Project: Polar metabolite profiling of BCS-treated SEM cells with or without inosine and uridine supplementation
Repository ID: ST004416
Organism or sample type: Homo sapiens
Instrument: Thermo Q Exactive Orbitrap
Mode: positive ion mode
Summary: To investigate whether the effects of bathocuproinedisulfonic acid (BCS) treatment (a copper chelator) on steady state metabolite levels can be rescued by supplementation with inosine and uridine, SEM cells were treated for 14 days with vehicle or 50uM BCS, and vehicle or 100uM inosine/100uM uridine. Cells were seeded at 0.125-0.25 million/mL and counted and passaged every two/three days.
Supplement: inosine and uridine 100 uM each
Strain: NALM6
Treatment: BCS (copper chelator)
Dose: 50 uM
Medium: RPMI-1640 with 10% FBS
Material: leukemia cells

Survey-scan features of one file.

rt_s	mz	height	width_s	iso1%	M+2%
162	804.553	2.2e5	7	-	-
163	296.131	8.8e5	68	-	-
163	138.091	7.6e5	15	-	-
163	169.097	2.8e5	10	-	-
163	169.133	2.8e5	14	-	-
163	100.076	2.7e5	10	-	-
163	214.144	2.6e5	10	-	-
164	270.154	5.0e5	21	-	-
164	110.024	4.3e5	14	-	-
164	312.114	2.6e5	10	-	-
166	227.066	2.8e5	18	-	-
166	125.071	2.3e5	12	-	-
167	136.062	7.1e5	20	-	-
167	190.050	3.3e5	36	-	-
167	229.154	3.1e5	32	-	-
167	341.043	2.8e5	9	-	-
167	819.608	2.7e5	6	-	-
167	184.170	2.2e5	6	-	-
168	355.063	1.0e6	15	23	-
168	147.092	2.6e5	28	-	-
168	243.098	2.6e5	20	-	-
168	749.583	2.6e5	10	-	-
168	247.088	2.0e5	12	-	-
168	202.180	2.0e5	12	-	-
168	743.539	1.8e5	8	-	-
169	206.066	6.2e5	12	-	-
169	294.054	6.0e5	29	-	-
169	219.057	2.6e5	28	-	-
169	142.086	1.8e5	10	-	-
170	256.092	9.9e5	14	-	-
170	208.154	4.8e5	16	-	-
170	774.634	2.8e5	41	-	-
170	559.366	2.5e5	10	-	-
170	631.914	2.2e5	7	-	-
170	760.639	2.0e5	12	-	-
170	816.643	1.8e5	20	-	-
170	681.482	1.8e5	8	-	-
170	164.143	1.7e5	10	-	-
171	731.605	2.9e5	48	-	-
171	229.118	2.5e5	17	-	-
